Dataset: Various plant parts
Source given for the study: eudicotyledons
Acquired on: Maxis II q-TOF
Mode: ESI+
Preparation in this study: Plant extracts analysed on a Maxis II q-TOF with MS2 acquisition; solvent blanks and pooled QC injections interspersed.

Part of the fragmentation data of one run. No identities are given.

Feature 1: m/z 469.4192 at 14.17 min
191.1800 100
409.3828 83
219.2112 46
410.3858 26
163.1482 22
217.1952 21
203.1811 21
205.1952 21
149.1323 20
189.1646 20
109.0999 16
192.1832 13
135.1165 13
220.2148 12
95.0850 10
123.1169 10
147.1170 7
177.1647 6

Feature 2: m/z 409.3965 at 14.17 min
191.1798 100
149.1324 48
205.1956 46
109.1008 44
217.1946 38
219.2110 38
163.1480 36
203.1795 34
135.1163 23
123.1161 20
95.0844 20
189.1633 19
121.1005 19
137.1318 19
177.1648 15
271.2435 13
192.1816 11
161.1328 10

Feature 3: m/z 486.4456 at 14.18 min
409.3829 100
191.1804 57
469.4035 46
410.3864 33
219.2113 29
109.1003 23
470.4051 19
217.1950 15
163.1482 15
149.1318 14
203.1799 13
205.1958 12
95.0848 9
137.1325 8
192.1839 8
189.1631 8
123.1168 6
135.1163 6

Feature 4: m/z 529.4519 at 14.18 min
409.3830 100
191.1803 46
410.3854 29
149.1343 15
121.0585 14
109.1018 13
219.2122 12
205.1947 11
203.1796 11
163.1462 10
217.1931 10
469.4051 8
135.1144 8
257.2222 6
95.0848 6
123.1160 6
137.1325 5
411.3926 5

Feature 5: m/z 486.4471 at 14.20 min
409.3826 100
191.1800 53
469.4041 48
410.3866 34
219.2111 25
109.1004 19
470.4089 16
205.1951 14
217.1951 14
149.1323 14
163.1484 12
192.1844 9
189.1637 9
203.1793 8
95.0850 7
135.1169 6
123.1164 6
137.1321 5

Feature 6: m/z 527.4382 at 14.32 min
407.3693 100
109.1004 56
467.3855 37
408.3707 22
203.1794 18
191.1792 16
468.3933 13
301.2157 11
217.1976 10
189.1640 10
385.3145 10
149.1319 8
409.3783 8
289.2155 8
110.1029 7
229.1916 7
525.4222 7
123.1136 7

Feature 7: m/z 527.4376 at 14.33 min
407.3660 100
109.1008 74
467.3850 38
408.3682 28
217.1984 24
229.1954 19
203.1783 18
468.3916 16
289.2156 14
201.1638 13
189.1653 12
325.2898 11
205.1948 11
301.2251 11
385.3110 9
191.1782 9
249.1830 8
177.1640 8

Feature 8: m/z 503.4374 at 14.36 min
443.3882 100
425.3770 59
444.3923 29
426.3828 24
407.3653 24
489.4145 24
487.3327 22
217.1934 16
467.3871 10
397.3864 9
465.3661 9
95.0847 8
431.2716 8
149.1348 7
408.3761 7
427.3922 7
177.1642 7
189.1643 6

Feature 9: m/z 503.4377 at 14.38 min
443.3882 100
425.3773 81
444.3888 33
487.3354 31
407.3665 25
426.3799 22
489.4180 18
217.1942 13
191.1797 11
488.3428 11
465.3760 11
467.3878 9
177.1643 9
408.3687 8
121.1003 7
397.3831 6
135.1158 6
431.2677 5

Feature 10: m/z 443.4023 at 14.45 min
425.3775 100
426.3803 31
407.3697 27
397.3845 27
109.1003 13
263.2393 13
147.1164 12
415.3937 11
95.0856 11
408.3734 11
163.1472 11
259.2443 10
149.1299 10
121.0999 10
165.1287 9
215.1790 9
135.1158 8
133.1008 8

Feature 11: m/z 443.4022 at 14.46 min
425.3762 100
426.3784 35
407.3669 25
397.3825 21
441.2966 19
161.1331 18
109.1003 14
408.3732 14
147.1159 11
175.1465 10
191.1796 10
95.0842 9
415.3918 9
123.1161 8
149.1294 8
315.3075 8
85.0656 7
303.2425 7

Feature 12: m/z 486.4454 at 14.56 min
409.3808 100
191.1799 68
469.4023 53
219.2099 36
410.3860 33
470.4075 19
109.1001 17
217.1965 16
149.1322 15
163.1486 14
205.1942 14
203.1794 12
189.1650 11
192.1818 11
123.1169 9
95.0844 8
135.1161 7
161.1333 7

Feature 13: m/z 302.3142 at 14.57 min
285.2787 100
257.2470 89
275.2572 20
258.2498 19
286.2814 14
103.0745 8
97.0640 4
173.1588 4
153.1242 4
89.0579 4
83.0484 3
163.1453 3
298.2644 3
276.2558 3
109.0985 3
101.0596 3
240.2326 3
167.1410 2

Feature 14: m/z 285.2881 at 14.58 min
257.2470 100
103.0755 21
275.2593 18
89.0575 15
258.2531 13
215.2002 9
229.0475 4
149.1276 4
153.1329 4
80.9474 4
181.1587 4
220.2127 4
83.1018 4
75.0417 3
228.1700 3
90.9784 3
104.0815 3
86.0598 3

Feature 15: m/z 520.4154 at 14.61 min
250.1453 100
278.1392 29
251.1505 16
408.2734 11
191.1078 10
232.1335 10
296.1508 9
479.3814 8
279.1407 6
255.2699 6
506.3787 5
441.3733 5
384.0699 4
135.1149 4
505.4317 4
237.1127 4
313.3140 4
177.1142 4

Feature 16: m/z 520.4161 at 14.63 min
250.1451 100
278.1369 60
251.1516 24
191.1018 13
441.3706 13
250.1827 12
191.1215 11
442.3783 11
313.3180 11
408.2881 10
232.1306 8
243.2160 7
102.0892 7
133.0963 7
296.1402 6
161.1297 6
481.2428 6
96.0453 5

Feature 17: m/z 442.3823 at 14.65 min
165.0914 100
205.1235 15
166.0938 12
425.3410 12
137.1321 6
191.1782 5
426.3460 5
205.1961 4
149.1336 3
179.1071 3
233.1546 3
163.1485 3
123.1162 2
95.0829 2
81.0683 2
206.1269 2

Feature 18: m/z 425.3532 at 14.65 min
165.0915 100
205.1231 12
166.0934 10
142.1223 8
191.1789 7
203.1074 6
163.1481 6
109.1012 6
81.0706 5
149.1335 5
164.0834 5
135.1169 4
205.1957 4
160.1327 4
203.1808 3
247.2401 3
179.1066 3
123.1185 3

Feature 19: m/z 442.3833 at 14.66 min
165.0915 100
205.1218 16
166.0940 12
425.3403 11
137.1326 5
81.0696 4
149.1324 4
191.1808 4
205.1949 4
233.1538 4
426.3457 4
179.1065 3
109.1007 3
95.0850 2
301.2172 2
123.1162 2
206.1258 2

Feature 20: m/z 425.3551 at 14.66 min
165.0916 100
205.1227 17
166.0945 13
191.1805 7
163.1486 7
149.1313 5
142.1229 4
247.2384 4
123.1173 4
160.1330 4
203.1068 3
95.0852 3
164.0825 3
109.1008 3
205.1958 3
179.1068 3
81.0686 3
206.1273 3

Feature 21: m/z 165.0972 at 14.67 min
137.0949 100
124.0893 49
119.0878 39
109.0987 34
123.0897 24
83.0597 22
148.0863 22
122.0730 20
123.0745 14
138.0999 11
159.1851 7
105.0512 7
96.8595 6
110.1107 6

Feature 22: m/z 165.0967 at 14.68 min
137.0964 100
124.0845 36
109.1026 24
119.0856 16
105.0669 8
148.0854 8
125.0697 7
91.9919 6
81.0667 5
107.1089 5
119.1135 5
83.0457 4
122.0715 4

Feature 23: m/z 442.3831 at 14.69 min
165.0920 100
205.1231 16
166.0950 12
425.3419 11
137.1328 5
233.1541 4
205.1962 4
179.1068 4
149.1334 4
191.1797 3
426.3443 3
81.0688 3
109.1000 3
163.1483 2
301.2170 2

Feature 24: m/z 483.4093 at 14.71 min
165.0906 100
424.3334 58
425.3393 49
425.3719 30
209.0978 14
423.3600 14
205.1208 13
205.1969 9
191.1839 9
166.0953 9
208.1021 6
107.0837 6
149.1296 6
409.3860 6
301.2142 6
179.1069 5
229.1983 5
95.0829 4

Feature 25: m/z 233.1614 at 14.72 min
165.0913 100
210.8988 34
187.8829 22
220.8965 16
205.1253 8
197.8794 8
166.0946 7
117.0807 5
132.9310 4
188.0896 4
177.0884 4
173.0771 4
191.1280 4
109.1014 3
217.1074 3
206.1281 3
197.1215 3
155.1058 3

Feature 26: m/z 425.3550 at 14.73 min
165.0914 100
205.1225 16
166.0945 12
163.1483 6
149.1327 5
191.1802 5
247.2445 4
179.1070 4
109.1007 4
137.1315 3
205.1937 3
95.0850 3
135.1162 3
164.0837 3
123.1162 3
206.1265 3
203.1084 2
121.1009 2

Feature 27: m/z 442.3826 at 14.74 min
165.0916 100
205.1226 16
166.0951 12
425.3407 10
137.1330 5
205.1959 4
426.3427 4
179.1075 4
233.1546 4
191.1795 3
149.1324 3
206.1252 3
301.2173 3
81.0684 3
163.1475 3
109.1005 2

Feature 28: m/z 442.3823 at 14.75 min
165.0916 100
205.1225 18
425.3411 13
166.0945 12
191.1811 5
137.1313 4
179.1063 4
233.1535 4
426.3473 3
81.0690 3
123.1177 3
149.1314 3
205.1948 3
206.1265 3
301.2173 2
109.1006 2

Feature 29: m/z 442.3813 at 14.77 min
165.0914 100
205.1221 13
425.3394 12
166.0952 7
149.1311 6
205.1955 5
426.3409 5
191.1805 5
137.1317 5
233.1532 4
179.1032 4
109.1021 3
123.1144 3
163.1479 3
81.0691 3
177.1643 2

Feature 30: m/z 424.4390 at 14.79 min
366.3716 100
165.0913 67
149.1320 28
137.1319 25
109.0999 25
95.0837 22
349.3473 20
177.1654 17
123.1159 17
409.3827 17
235.2069 17
135.1172 16
81.0692 15
203.1816 15
205.1953 15
367.3751 14
191.1803 14
217.1962 13

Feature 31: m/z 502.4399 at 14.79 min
425.3769 100
407.3686 61
191.1799 40
426.3829 40
441.3722 28
205.1952 25
423.3649 25
408.3721 22
424.3633 22
467.3929 17
217.1932 17
441.2976 13
121.1012 11
215.1808 11
161.1328 10
203.1801 10
175.1484 9
109.1025 9

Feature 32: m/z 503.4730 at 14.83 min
489.4101 100
425.3837 69
407.3708 55
424.3678 51
441.2989 46
88.0751 32
205.1955 31
191.1829 30
441.3737 29
426.3792 29
442.3823 27
192.1839 16
217.1965 14
168.0348 13
423.3914 12
368.3508 12
243.2131 12
211.0940 11

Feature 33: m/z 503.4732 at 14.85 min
489.4172 100
425.3790 91
167.0354 50
88.0737 45
407.3739 43
441.3023 40
424.3629 37
471.4052 27
243.1157 26
205.1945 25
168.0418 24
423.3588 21
468.3828 19
426.3800 18
191.1760 17
229.1932 17
442.2940 16
211.0959 14

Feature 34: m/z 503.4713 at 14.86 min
489.4123 100
425.3747 45
424.3690 41
407.3653 39
484.3695 38
167.0349 37
426.3815 36
88.0763 35
441.3008 33
298.1736 28
242.1159 24
471.4074 23
241.1117 21
168.0369 20
243.1240 20
442.3003 19
186.0517 17
123.1170 17

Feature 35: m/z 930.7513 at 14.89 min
437.3992 100
750.6602 69
732.6499 47
751.6598 31
438.4006 26
912.7093 26
733.6528 23
768.6677 19
913.7148 14
769.6759 11
752.6613 8
714.6389 8
437.4586 6
894.6995 6
876.6914 5
261.2262 5
770.6518 4
278.2482 4

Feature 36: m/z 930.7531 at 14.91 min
437.3997 100
750.6608 79
732.6496 51
751.6660 41
438.4024 27
733.6542 26
912.7136 24
768.6704 20
913.7145 18
769.6699 13
752.6708 7
714.6401 7
261.2228 6
894.7068 6
876.6887 5
734.6633 4
914.7195 4
715.6464 3

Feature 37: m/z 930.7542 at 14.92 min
437.3992 100
750.6603 77
732.6486 50
751.6620 42
438.4038 30
768.6722 27
733.6511 25
912.7117 25
913.7177 15
769.6707 11
752.6689 8
714.6315 7
876.7002 5
894.7026 5
715.6470 4
734.6618 4
279.2358 4
261.2216 4

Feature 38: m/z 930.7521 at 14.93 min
437.3992 100
750.6608 77
732.6477 50
751.6628 36
438.4022 32
912.7110 29
733.6516 27
768.6688 22
913.7166 16
769.6716 12
752.6649 9
714.6378 7
894.6996 7
734.6564 6
261.2206 5
876.6928 5
439.4077 4
715.6514 4

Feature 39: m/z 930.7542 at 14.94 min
437.3997 100
750.6586 77
732.6501 50
751.6618 37
438.4030 32
912.7150 26
733.6539 23
768.6701 22
913.7154 16
769.6718 13
752.6612 9
894.7047 7
714.6406 7
261.2201 5
734.6531 5
876.6876 5
750.7482 4
439.4060 4

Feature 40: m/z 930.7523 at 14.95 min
437.3969 100
750.6600 72
732.6486 51
751.6631 37
438.4019 31
733.6514 28
912.7158 27
768.6747 20
913.7177 17
769.6698 11
714.6414 8
734.6543 6
876.6903 6
894.6989 5
439.4025 5
437.4548 4
752.6575 4
895.7079 4

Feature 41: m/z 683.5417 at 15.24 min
308.1501 100
382.2210 26
494.3489 23
364.2130 21
309.1535 19
495.3463 7
326.1620 7
290.1380 6
383.2307 5
365.2115 4
420.2726 4
306.1321 3
244.1327 3
606.4632 3
550.4075 3
310.1519 2
280.1512 2

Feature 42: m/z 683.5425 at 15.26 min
308.1498 100
364.2121 27
494.3455 25
382.2236 20
309.1537 12
495.3499 9
365.2124 7
290.1400 6
326.1616 6
383.2261 6
606.4706 4
262.1467 3
280.1542 3
306.1362 3
420.2817 3
310.1568 3
550.4088 3
244.1310 2

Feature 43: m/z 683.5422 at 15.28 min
308.1500 100
494.3463 25
382.2228 24
364.2129 24
309.1521 17
495.3506 12
326.1603 7
290.1408 5
306.1344 5
550.4037 4
365.2137 3
244.1382 3
380.2064 3
383.2279 3
280.1521 3
606.4733 3
420.2730 3
288.1250 3

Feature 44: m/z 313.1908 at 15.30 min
295.1690 100
207.1151 69
277.1588 37
285.1852 37
173.0951 32
225.1355 31
267.1694 31
211.1132 29
183.1153 27
237.1237 20
155.0908 20
192.0952 20
255.1737 18
175.0730 17
123.0861 17
159.0823 17
218.0926 17
198.0903 16

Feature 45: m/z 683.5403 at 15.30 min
308.1500 100
364.2133 26
494.3488 22
382.2213 22
309.1548 20
326.1603 10
365.2167 7
306.1353 6
288.1220 6
290.1386 6
262.1418 6
495.3486 5
420.2729 5
550.4162 5
362.1935 4
244.1338 3
383.2339 3
380.2050 3

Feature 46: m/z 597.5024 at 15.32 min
264.1242 100
338.1967 42
282.1345 32
265.1277 18
262.1092 14
192.1390 8
339.1987 8
283.1353 6
336.1797 5
163.1126 4
394.2606 4
190.1232 4
236.1281 3
280.1179 3
225.0760 3
263.1136 3
450.3229 3
266.1269 2

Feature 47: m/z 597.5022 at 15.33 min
264.1234 100
338.1964 40
282.1339 33
265.1261 14
262.1078 12
192.1389 9
339.1998 7
280.1188 6
336.1813 6
283.1354 5
190.1216 4
236.1284 4
163.1119 3
394.2578 3
263.1132 2

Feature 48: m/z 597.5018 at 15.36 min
264.1237 100
338.1955 36
282.1334 27
265.1275 15
262.1081 9
192.1406 8
339.2000 7
283.1391 5
236.1314 4
190.1234 4
280.1180 3
394.2594 3
163.1081 3
225.0755 3
336.1810 3
337.1807 2

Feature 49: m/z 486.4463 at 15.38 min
409.3828 100
410.3862 34
191.1801 12
219.2132 10
205.1950 7
149.1322 6
217.1961 6
137.1329 5
123.1164 5
163.1520 5
259.2422 4
203.1821 3
95.0849 3
469.4038 3
271.2366 3
409.4661 3
135.1198 3
231.2144 3

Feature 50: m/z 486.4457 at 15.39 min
409.3836 100
410.3876 31
191.1810 12
205.1964 10
217.1943 8
219.2111 7
137.1314 6
411.3888 6
409.4362 5
149.1322 5
259.2439 5
469.4026 3
95.0863 3
203.1803 3
179.1784 3
192.1855 3
123.1166 3
163.1470 3

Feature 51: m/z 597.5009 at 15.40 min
264.1243 100
282.1346 38
338.1961 29
262.1085 24
265.1266 17
280.1186 11
192.1396 10
336.1814 7
339.2023 6
283.1375 6
394.2571 5
263.1120 5
190.1251 5
318.1689 4
448.3022 3
337.1852 3
218.1176 3
450.3177 3

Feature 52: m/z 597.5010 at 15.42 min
264.1237 100
282.1341 37
338.1969 34
262.1064 18
265.1268 17
192.1391 9
280.1161 8
339.2007 7
336.1795 6
283.1386 5
448.3047 5
236.1291 4
394.2589 4
190.1218 4
318.1696 3
163.1124 3
220.0961 3
263.1184 2

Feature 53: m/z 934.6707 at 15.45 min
749.4229 100
693.3616 60
527.2997 58
750.4280 44
637.3000 29
805.4869 28
471.2382 28
259.1695 19
731.4134 19
694.3674 18
438.5029 16
581.2391 15
528.3018 14
415.1752 14
806.4851 14
638.3063 13
583.3608 13
639.4234 11

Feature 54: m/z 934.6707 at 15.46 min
749.4248 100
693.3634 61
527.3004 55
750.4286 46
637.3004 38
805.4873 30
471.2376 24
694.3658 24
731.4150 17
528.3022 16
806.4913 16
581.2378 16
415.1768 14
259.1701 13
638.3043 12
583.3650 12
639.4232 12
675.3519 11

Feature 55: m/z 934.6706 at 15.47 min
749.4260 100
693.3638 66
527.3011 55
750.4291 48
637.3013 41
805.4883 30
694.3665 29
471.2386 25
581.2378 19
731.4143 18
415.1758 17
528.3044 17
806.4923 16
583.3621 15
638.3037 14
639.4246 11
675.3515 11
751.4305 10

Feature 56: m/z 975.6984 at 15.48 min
814.6599 100
815.6841 48
527.3043 35
719.3505 32
816.6686 26
261.1786 20
219.1756 19
693.3747 17
173.1371 16
85.0265 16
437.3907 16
775.4229 16
637.3009 15
439.5201 14
471.2435 14
814.8146 13
415.1679 13

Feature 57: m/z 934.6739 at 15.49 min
749.4274 100
693.3642 51
527.3008 39
750.4288 36
637.3013 29
805.4874 23
694.3665 22
471.2385 18
731.4151 15
581.2386 14
415.1762 13
806.4913 12
528.3035 12
638.3034 12
583.3629 11
639.4248 9
675.3518 9
751.4305 9

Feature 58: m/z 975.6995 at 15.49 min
814.6605 100
815.6714 43
205.1231 20
796.6577 19
749.4277 15
279.2343 13
797.6870 12
415.1741 9
259.1875 9

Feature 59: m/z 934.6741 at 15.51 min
749.4282 100
693.3641 49
527.3015 36
750.4304 36
637.3018 29
805.4892 25
694.3674 21
471.2389 17
731.4168 15
581.2386 13
528.3047 12
806.4916 12
415.1763 11
638.3043 11
583.3626 10
639.4255 9
751.4327 8
675.3519 8

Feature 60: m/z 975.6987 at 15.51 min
814.6651 100
815.6696 23
816.6665 17
796.6583 12
205.1209 9
815.7506 5
775.4166 4

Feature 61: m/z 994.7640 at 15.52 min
814.6678 100
815.6698 53
816.6665 35
796.6580 25
797.6581 12
817.6706 11
798.6605 8
261.2220 7
278.2457 6
976.7144 5
296.2610 3
243.2110 3
977.7242 3
279.2325 3
260.2396 3
95.0861 2

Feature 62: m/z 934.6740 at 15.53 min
749.4257 100
693.3641 65
527.3009 53
750.4287 45
637.2997 39
805.4882 31
694.3658 27
471.2380 25
731.4157 18
581.2383 18
415.1757 16
806.4894 15
528.3040 15
638.3035 13
583.3607 13
639.4244 12
675.3516 10
751.4301 9

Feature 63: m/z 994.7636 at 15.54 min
814.6675 100
815.6695 52
816.6687 36
796.6537 25
797.6613 12
817.6655 9
798.6555 8
976.7155 5
261.2210 5
278.2475 4
977.7239 4
279.2330 3
814.7805 3

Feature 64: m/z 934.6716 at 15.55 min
749.4265 100
693.3627 61
527.3007 53
750.4269 44
637.3001 39
805.4874 31
694.3679 23
471.2366 23
581.2410 17
731.4131 16
806.4909 15
528.3017 14
415.1745 13
638.3052 13
583.3602 13
675.3522 9
751.4332 9
639.4244 9

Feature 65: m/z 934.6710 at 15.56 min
749.4263 100
693.3619 53
527.3009 49
750.4283 44
805.4881 33
637.3005 32
694.3646 22
471.2378 21
806.4906 18
731.4162 14
528.3028 13
581.2344 12
638.3059 11
639.4233 11
583.3622 11
415.1768 11
861.5469 10
675.3542 8

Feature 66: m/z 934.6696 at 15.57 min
749.4254 100
693.3652 45
750.4299 45
527.2999 41
805.4866 32
637.3025 28
694.3630 23
471.2389 20
806.4936 15
581.2394 14
415.1765 13
528.3043 13
731.4142 12
583.3630 10
639.4254 9
751.4278 9
638.3038 8
861.5463 8

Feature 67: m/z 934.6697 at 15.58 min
749.4267 100
693.3612 58
527.3003 49
750.4273 40
805.4845 37
637.2987 30
694.3652 25
471.2396 17
806.4905 17
528.3033 16
731.4108 14
581.2357 12
638.3010 12
415.1782 10
861.5507 9
583.3641 9
639.4333 9
259.1697 7

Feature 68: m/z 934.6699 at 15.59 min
749.4258 100
693.3621 56
750.4268 47
527.2996 41
805.4868 31
637.2985 27
694.3677 25
471.2408 20
806.4874 15
259.1685 15
731.4194 15
415.1720 14
638.3054 13
581.2413 13
219.1743 9
583.3578 9
861.5522 9
639.4293 8

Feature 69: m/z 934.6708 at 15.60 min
749.4265 100
527.3015 61
693.3650 59
750.4318 45
259.1696 35
805.4888 35
637.2992 32
694.3699 25
471.2373 21
806.4989 19
583.3618 19
528.3004 19
731.4171 16
581.2409 15
415.1778 13
751.4265 12
639.4276 11
638.3041 11

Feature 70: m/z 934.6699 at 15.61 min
749.4235 100
259.1679 63
693.3635 50
527.3019 44
750.4280 43
637.3020 33
805.4857 29
694.3669 21
471.2437 21
731.4172 16
806.4879 16
639.4245 13
415.1724 12
260.1739 12
583.3617 12
751.4301 11
581.2371 11
528.3068 11

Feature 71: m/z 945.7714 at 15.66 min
451.4135 100
764.6718 81
746.6624 55
765.6748 40
452.4178 32
747.6668 29
782.6826 25
926.7244 23
927.7284 17
783.6862 12
766.6796 10
728.6509 9
748.6722 7
261.2233 6
784.6652 6
729.6558 6
890.7078 6
453.4203 6

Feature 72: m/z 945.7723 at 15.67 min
451.4144 100
764.6753 72
746.6656 48
765.6796 41
452.4172 35
747.6660 29
926.7259 22
782.6884 21
783.6904 13
927.7275 12
766.6827 10
728.6534 9
748.6656 7
261.2214 7
890.7028 6
729.6596 5
784.6747 5
928.7379 4

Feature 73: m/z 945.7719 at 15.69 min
451.4136 100
764.6736 63
746.6658 49
765.6776 39
452.4175 32
747.6683 24
782.6829 24
926.7277 22
927.7311 15
783.6861 12
766.6816 10
728.6541 8
748.6694 6
890.7069 5
908.7118 5
729.6555 4
279.2315 4
784.6823 4

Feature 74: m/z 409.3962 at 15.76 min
109.1013 100
163.1463 81
191.1777 80
149.1326 67
203.1815 65
137.1322 65
217.1977 58
95.0855 56
205.1954 52
259.2420 52
219.2094 48
177.1645 37
189.1628 35
123.1149 33
327.3047 32
121.0990 32
107.0874 31
81.0680 29
